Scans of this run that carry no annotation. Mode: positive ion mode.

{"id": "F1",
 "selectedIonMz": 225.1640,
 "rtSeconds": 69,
 "peaks": [[121.0688, 20], [138.8968, 11], [155.0721, 15], [163.1079, 18], [179.0445, 8], [181.0405, 29], [195.1968, 13], [205.1330, 33], [205.7761, 8], [207.1219, 100]]}

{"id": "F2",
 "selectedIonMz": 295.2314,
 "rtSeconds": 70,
 "peaks": [[151.1055, 41], [240.0043, 31], [249.0764, 21], [254.8363, 21], [259.0278, 43], [261.9260, 22], [267.1198, 22], [275.1349, 84], [276.0770, 44], [277.0715, 100]]}

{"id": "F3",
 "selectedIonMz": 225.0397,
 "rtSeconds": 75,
 "peaks": [[121.0172, 41], [123.0785, 69], [132.9905, 25], [162.9432, 28], [179.1246, 66], [181.0641, 63], [204.8606, 48], [205.1008, 100], [205.9137, 41], [207.0969, 76]]}

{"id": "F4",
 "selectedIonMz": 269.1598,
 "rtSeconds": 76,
 "peaks": [[142.9422, 7], [181.0569, 13], [183.0236, 41], [225.0465, 100], [226.0160, 6], [233.0333, 7], [241.0944, 7], [249.0512, 7], [249.9701, 20], [251.0743, 17]]}

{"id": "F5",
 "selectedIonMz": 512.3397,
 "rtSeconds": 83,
 "peaks": [[145.0432, 25], [163.0887, 100], [164.0562, 14], [225.0328, 14], [381.0382, 13], [390.4723, 18], [390.9620, 21], [391.9214, 13], [458.9950, 15], [476.9581, 11]]}

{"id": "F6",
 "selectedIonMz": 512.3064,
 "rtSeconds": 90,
 "peaks": [[163.0917, 100], [164.1386, 22], [370.0197, 23], [389.9621, 35], [390.9813, 97], [446.9567, 30], [451.7377, 21], [459.0240, 30], [462.9949, 22], [479.0400, 26]]}

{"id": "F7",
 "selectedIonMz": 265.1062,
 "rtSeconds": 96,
 "peaks": [[137.0721, 14], [161.0369, 16], [218.9487, 14], [229.1409, 100], [235.0362, 39], [245.1567, 51], [245.3107, 13], [246.1264, 25], [247.0067, 36], [247.3032, 12]]}

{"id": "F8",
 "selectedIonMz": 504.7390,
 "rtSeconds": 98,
 "peaks": [[259.0175, 54], [261.0444, 100], [267.0233, 47], [269.0909, 72], [382.0373, 56], [382.9159, 70], [484.9834, 87], [486.0095, 89], [487.0786, 83], [487.9204, 51]]}

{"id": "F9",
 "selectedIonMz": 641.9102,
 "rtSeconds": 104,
 "peaks": [[249.9273, 17], [364.0210, 14], [367.0396, 23], [380.9891, 20], [392.0025, 14], [399.9995, 14], [445.9916, 100], [447.0227, 26], [464.3163, 21], [464.8445, 19]]}

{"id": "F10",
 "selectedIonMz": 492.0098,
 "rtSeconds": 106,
 "peaks": [[366.0161, 19], [367.0501, 20], [375.9963, 22], [383.0226, 20], [427.9518, 20], [444.0203, 26], [445.9972, 17], [446.9723, 100], [473.9821, 59], [475.0908, 39]]}

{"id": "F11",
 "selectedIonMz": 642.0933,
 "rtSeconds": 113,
 "peaks": [[338.9738, 25], [353.9089, 25], [380.9873, 36], [399.0092, 29], [445.0432, 24], [445.5233, 27], [445.9544, 100], [446.9327, 27], [464.3913, 28], [465.4543, 24]]}

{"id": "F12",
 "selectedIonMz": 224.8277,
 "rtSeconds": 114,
 "peaks": [[133.0531, 11], [181.0206, 29], [181.2087, 14], [189.0843, 11], [191.9908, 12], [194.9282, 15], [205.0251, 71], [205.9937, 16], [207.0914, 100], [207.2013, 14]]}

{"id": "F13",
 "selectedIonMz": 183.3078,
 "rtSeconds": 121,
 "peaks": [[111.0840, 19], [123.0567, 100], [142.0210, 25], [146.9345, 24], [147.0832, 3], [148.0458, 10], [153.0546, 12], [153.1771, 6], [163.9812, 18], [165.0220, 54]]}

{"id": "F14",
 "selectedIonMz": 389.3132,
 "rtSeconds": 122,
 "peaks": [[177.0285, 28], [179.0524, 42], [193.0133, 24], [195.0245, 25], [205.0559, 24], [281.0237, 53], [326.8677, 24], [353.0118, 36], [371.0695, 100], [372.0451, 58]]}

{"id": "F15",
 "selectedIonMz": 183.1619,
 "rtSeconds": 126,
 "peaks": [[107.1135, 5], [123.1304, 100], [141.9272, 4], [147.0219, 21], [159.8945, 14], [162.9720, 4], [163.1165, 3], [163.8974, 8], [165.0535, 27], [168.9993, 4]]}

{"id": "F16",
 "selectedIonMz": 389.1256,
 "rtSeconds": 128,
 "peaks": [[179.0417, 21], [192.9887, 28], [281.0669, 23], [324.9886, 17], [327.0609, 31], [352.9832, 22], [369.0934, 20], [369.9943, 16], [371.0495, 100], [372.0186, 24]]}

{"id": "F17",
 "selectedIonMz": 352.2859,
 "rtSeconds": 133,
 "peaks": [[140.0960, 24], [149.0538, 42], [177.0358, 100], [178.0468, 23], [179.0001, 22], [184.0717, 20], [202.0481, 45], [306.0518, 19], [334.0955, 52], [335.0700, 19]]}

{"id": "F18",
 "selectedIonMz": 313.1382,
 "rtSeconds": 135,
 "peaks": [[109.1116, 79], [256.0423, 54], [269.0159, 48], [270.1592, 41], [277.1003, 64], [283.0891, 100], [293.0994, 66], [293.8925, 59], [294.1031, 42], [295.1744, 57]]}

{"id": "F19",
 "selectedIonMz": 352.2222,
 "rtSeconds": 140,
 "peaks": [[121.0699, 21], [149.0710, 60], [156.1015, 18], [174.0239, 17], [177.0259, 100], [184.0516, 17], [202.0574, 30], [230.0006, 19], [306.1252, 28], [334.0928, 71]]}

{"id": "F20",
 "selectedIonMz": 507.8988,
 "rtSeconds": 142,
 "peaks": [[264.9620, 42], [323.9880, 53], [325.9164, 46], [462.1037, 100], [470.9612, 46], [471.9953, 51], [489.1335, 64], [489.9344, 97], [490.2919, 52], [491.0907, 72]]}

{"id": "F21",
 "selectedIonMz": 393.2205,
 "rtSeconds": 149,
 "peaks": [[148.9673, 13], [211.0167, 14], [267.1440, 32], [268.1191, 100], [269.1442, 24], [279.1005, 13], [335.1926, 16], [374.0717, 18], [375.0197, 14], [376.1323, 17]]}

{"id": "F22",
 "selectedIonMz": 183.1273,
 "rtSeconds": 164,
 "peaks": [[108.8955, 4], [122.0213, 7], [123.1055, 100], [141.8684, 7], [142.0489, 9], [155.0809, 15], [160.0678, 5], [163.1044, 17], [163.9426, 6], [164.9936, 9]]}

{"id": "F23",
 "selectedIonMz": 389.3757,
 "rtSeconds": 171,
 "peaks": [[177.0082, 8], [179.0253, 4], [193.0010, 43], [193.9978, 3], [269.0410, 3], [326.0349, 3], [353.0181, 9], [371.0439, 100], [372.0327, 20], [373.1006, 3]]}

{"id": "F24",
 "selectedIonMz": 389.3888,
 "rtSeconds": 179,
 "peaks": [[177.1145, 11], [179.0454, 6], [193.0269, 65], [194.0276, 7], [265.1040, 5], [353.0283, 18], [354.0194, 6], [370.0768, 9], [371.0708, 100], [372.0511, 25]]}

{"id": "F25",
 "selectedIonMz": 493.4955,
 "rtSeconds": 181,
 "peaks": [[297.1152, 9], [299.0837, 100], [300.0652, 24], [391.8777, 6], [431.9693, 7], [433.0520, 7], [448.0981, 11], [474.0330, 15], [475.0981, 9], [476.0301, 6]]}

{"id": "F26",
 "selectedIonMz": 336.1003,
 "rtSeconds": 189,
 "peaks": [[142.0636, 31], [149.0030, 19], [158.0646, 13], [160.0143, 30], [177.0158, 48], [186.0971, 100], [274.0734, 13], [317.0910, 11], [318.0394, 17], [319.1018, 13]]}

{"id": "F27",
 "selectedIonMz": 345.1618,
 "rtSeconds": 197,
 "peaks": [[225.0628, 41], [235.0395, 33], [239.0238, 13], [253.0494, 93], [271.0592, 58], [281.0530, 100], [282.0415, 15], [289.0721, 34], [299.0179, 37], [327.0604, 24]]}

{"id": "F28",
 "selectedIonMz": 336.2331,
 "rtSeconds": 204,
 "peaks": [[125.0044, 28], [140.1155, 15], [142.0865, 57], [149.0564, 42], [151.0428, 20], [158.0883, 46], [168.0752, 28], [177.0084, 98], [179.0428, 36], [186.0550, 100]]}

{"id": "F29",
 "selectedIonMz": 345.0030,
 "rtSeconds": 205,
 "peaks": [[239.0126, 7], [253.0616, 14], [271.0663, 13], [280.9849, 8], [283.0353, 8], [287.1816, 7], [299.0471, 16], [325.1292, 14], [327.1302, 100], [328.1303, 15]]}

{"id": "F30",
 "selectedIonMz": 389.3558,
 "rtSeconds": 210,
 "peaks": [[177.0391, 76], [179.0126, 46], [193.0349, 47], [281.0337, 25], [283.0221, 26], [325.0584, 28], [327.0619, 30], [361.0723, 23], [371.0402, 100], [372.0398, 22]]}

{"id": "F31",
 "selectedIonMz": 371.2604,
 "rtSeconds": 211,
 "peaks": [[177.0494, 30], [279.0836, 29], [288.9899, 46], [297.0659, 28], [299.0644, 43], [307.0194, 51], [325.0592, 96], [326.1414, 37], [327.0236, 100], [353.0155, 44]]}

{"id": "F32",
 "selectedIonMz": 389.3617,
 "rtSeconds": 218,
 "peaks": [[177.0223, 13], [179.0399, 17], [193.0125, 30], [238.9710, 8], [343.0027, 11], [345.0184, 8], [353.0304, 14], [370.0484, 7], [371.0485, 100], [372.0518, 27]]}

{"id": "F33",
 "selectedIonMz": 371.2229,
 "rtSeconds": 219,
 "peaks": [[177.0653, 83], [257.1481, 32], [283.0884, 35], [307.0129, 46], [324.9869, 61], [326.9869, 51], [351.1523, 32], [352.0096, 49], [353.0644, 100], [354.0823, 74]]}

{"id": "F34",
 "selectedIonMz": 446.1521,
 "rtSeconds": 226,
 "peaks": [[136.0807, 3], [250.0648, 10], [278.0694, 18], [296.0800, 59], [297.0804, 10], [312.0598, 10], [313.0750, 3], [314.0890, 100], [315.0836, 14], [428.0800, 11]]}

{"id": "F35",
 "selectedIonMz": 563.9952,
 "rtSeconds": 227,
 "peaks": [[324.1144, 4], [352.0935, 2], [368.0834, 22], [369.0607, 4], [370.1048, 100], [371.0902, 19], [372.1695, 3], [518.1010, 2], [544.1948, 2], [546.0447, 3]]}

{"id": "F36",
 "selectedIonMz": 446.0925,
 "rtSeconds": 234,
 "peaks": [[250.0624, 78], [251.0733, 54], [296.0355, 64], [314.1053, 100], [315.0301, 48], [410.1046, 35], [426.1931, 66], [427.1015, 70], [428.0094, 62], [429.0699, 69]]}

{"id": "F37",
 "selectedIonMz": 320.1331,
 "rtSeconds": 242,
 "peaks": [[175.9987, 41], [202.0130, 100], [242.0663, 12], [245.1028, 14], [272.9913, 16], [283.9883, 15], [300.0623, 29], [301.1412, 50], [302.0637, 53], [302.9893, 14]]}

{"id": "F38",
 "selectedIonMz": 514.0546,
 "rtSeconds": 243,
 "peaks": [[177.0083, 4], [284.0676, 4], [302.0734, 28], [303.0686, 4], [318.0508, 12], [320.0740, 100], [321.0522, 15], [389.0488, 35], [389.9814, 5], [496.0375, 5]]}

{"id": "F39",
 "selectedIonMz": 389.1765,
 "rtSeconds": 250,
 "peaks": [[177.0582, 16], [179.0197, 18], [192.9971, 42], [195.0470, 17], [309.0078, 14], [335.0529, 19], [353.0721, 26], [369.1013, 22], [371.0652, 100], [372.0271, 21]]}

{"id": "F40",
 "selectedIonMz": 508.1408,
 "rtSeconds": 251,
 "peaks": [[295.9935, 4], [312.0748, 7], [314.0574, 100], [315.0933, 26], [316.0462, 3], [463.0832, 3], [489.2187, 26], [490.1562, 11], [491.1796, 2], [499.9912, 3]]}

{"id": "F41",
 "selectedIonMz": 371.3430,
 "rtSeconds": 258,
 "peaks": [[176.9985, 100], [193.0140, 19], [283.0947, 9], [307.1090, 20], [309.0793, 9], [317.0386, 10], [325.0490, 15], [335.0191, 52], [353.0635, 54], [354.0549, 14]]}

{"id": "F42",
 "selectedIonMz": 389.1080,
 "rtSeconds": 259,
 "peaks": [[177.0642, 12], [179.0503, 16], [192.9957, 27], [327.0886, 35], [343.0818, 15], [345.0385, 17], [352.9824, 12], [369.0494, 21], [371.0697, 100], [372.0583, 17]]}

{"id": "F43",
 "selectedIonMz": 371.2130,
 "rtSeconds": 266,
 "peaks": [[149.0190, 10], [177.0263, 100], [178.1233, 8], [307.0551, 10], [325.0680, 10], [335.0616, 18], [351.1112, 28], [352.1220, 8], [353.0319, 23], [354.1365, 8]]}

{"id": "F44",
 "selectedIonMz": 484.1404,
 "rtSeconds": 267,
 "peaks": [[290.0624, 100], [291.0431, 34], [425.1143, 10], [441.8943, 9], [449.0310, 9], [465.0952, 25], [465.5186, 9], [466.1370, 11], [467.1115, 25], [467.3901, 9]]}

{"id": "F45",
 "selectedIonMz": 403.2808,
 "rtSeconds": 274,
 "peaks": [[179.0169, 34], [185.0544, 61], [192.9897, 37], [325.0161, 30], [367.1130, 39], [370.1111, 40], [371.0560, 53], [384.1360, 29], [385.0537, 100], [386.0269, 31]]}

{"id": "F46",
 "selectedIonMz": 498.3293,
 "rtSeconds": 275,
 "peaks": [[304.1047, 100], [305.0874, 26], [306.0665, 11], [334.0448, 3], [335.1321, 6], [336.0842, 3], [370.9857, 3], [389.0271, 5], [480.1093, 4], [481.0227, 5]]}

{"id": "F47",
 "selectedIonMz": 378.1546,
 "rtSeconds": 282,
 "peaks": [[163.0453, 19], [317.0802, 19], [332.1265, 15], [341.0316, 15], [343.0871, 17], [350.0558, 15], [358.1273, 27], [359.0423, 100], [360.1319, 34], [361.0615, 27]]}

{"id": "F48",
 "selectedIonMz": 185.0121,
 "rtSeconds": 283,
 "peaks": [[123.0856, 100], [141.8691, 14], [147.0842, 10], [150.9904, 10], [155.0351, 9], [159.9156, 1], [163.9279, 17], [165.0509, 26]]}

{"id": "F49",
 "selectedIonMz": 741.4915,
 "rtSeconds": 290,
 "peaks": [[225.0672, 21], [235.0079, 21], [253.0648, 20], [281.0173, 17], [326.9867, 100], [328.0247, 19], [343.0903, 25], [355.0274, 18], [697.0558, 35], [698.0397, 27]]}

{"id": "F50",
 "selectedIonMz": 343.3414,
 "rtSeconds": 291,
 "peaks": [[193.0580, 35], [211.0226, 32], [221.0081, 32], [237.0553, 37], [239.0211, 80], [271.0034, 28], [281.0373, 48], [283.0295, 20], [299.0386, 100], [325.0662, 29]]}

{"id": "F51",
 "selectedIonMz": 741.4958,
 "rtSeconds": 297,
 "peaks": [[225.0734, 31], [235.0354, 38], [239.0430, 24], [253.0782, 60], [263.0535, 25], [281.0139, 94], [299.0574, 36], [327.0058, 100], [697.0361, 60], [698.1263, 23]]}

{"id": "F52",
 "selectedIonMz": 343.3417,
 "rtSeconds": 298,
 "peaks": [[181.0728, 22], [193.0415, 17], [211.0472, 16], [221.0399, 13], [237.0599, 30], [239.0455, 60], [281.0526, 27], [283.0497, 16], [299.0242, 100], [325.0632, 20]]}

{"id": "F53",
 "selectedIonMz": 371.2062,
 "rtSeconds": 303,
 "peaks": [[177.0526, 17], [253.0424, 11], [269.0575, 26], [281.0547, 12], [299.0584, 13], [307.0396, 11], [315.1196, 11], [327.0109, 15], [343.0602, 100], [344.0681, 21]]}

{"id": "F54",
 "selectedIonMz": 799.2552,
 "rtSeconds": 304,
 "peaks": [[371.0023, 1], [373.1241, 1], [409.0224, 18], [410.0448, 3], [411.0214, 100], [412.0235, 12], [474.7130, 1], [603.0422, 2], [605.0021, 1], [779.1439, 2]]}

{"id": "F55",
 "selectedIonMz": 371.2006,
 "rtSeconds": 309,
 "peaks": [[176.9979, 35], [269.0667, 21], [307.0789, 16], [311.0838, 25], [313.0351, 14], [325.0590, 14], [327.0261, 21], [343.0502, 100], [351.1375, 14], [353.0378, 21]]}

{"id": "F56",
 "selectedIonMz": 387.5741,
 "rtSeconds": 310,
 "peaks": [[177.0421, 22], [193.0244, 100], [324.0150, 14], [327.0787, 13], [341.1110, 12], [343.0451, 14], [351.0518, 11], [352.0908, 11], [369.0350, 46], [370.0733, 60]]}

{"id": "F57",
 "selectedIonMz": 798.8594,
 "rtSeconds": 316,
 "peaks": [[409.0250, 98], [410.0462, 21], [410.6805, 5], [411.0294, 100], [412.0001, 17], [602.0554, 6], [603.0409, 3], [603.9971, 3], [605.1229, 5], [779.1013, 4]]}

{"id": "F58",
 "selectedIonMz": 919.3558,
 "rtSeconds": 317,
 "peaks": [[277.0374, 100], [469.1657, 24], [470.0975, 21], [470.9613, 97], [472.0614, 15], [723.1198, 7], [723.9147, 13], [881.0984, 7], [882.2107, 8], [885.2604, 8]]}

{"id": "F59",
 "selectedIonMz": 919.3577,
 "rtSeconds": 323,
 "peaks": [[277.0073, 18], [455.1812, 30], [469.1226, 22], [471.0581, 100], [487.1844, 24], [722.9626, 13], [724.1274, 20], [725.1926, 22], [899.2083, 22], [901.1221, 18]]}

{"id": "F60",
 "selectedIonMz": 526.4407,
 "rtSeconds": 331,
 "peaks": [[330.0098, 6], [331.0789, 7], [332.0817, 100], [333.0894, 36], [334.1658, 7], [461.0959, 5], [507.1912, 6], [508.0775, 11], [509.1184, 12], [510.0910, 5]]}

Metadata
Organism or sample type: Fungi
Instrument: amaZon X
Preparation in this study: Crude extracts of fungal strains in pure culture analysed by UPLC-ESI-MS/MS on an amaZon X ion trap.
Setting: root endosphere isolate
Material: crude extract of pure fungal culture
Method: UPLC-ESI-MS/MS, amaZon X
Dataset: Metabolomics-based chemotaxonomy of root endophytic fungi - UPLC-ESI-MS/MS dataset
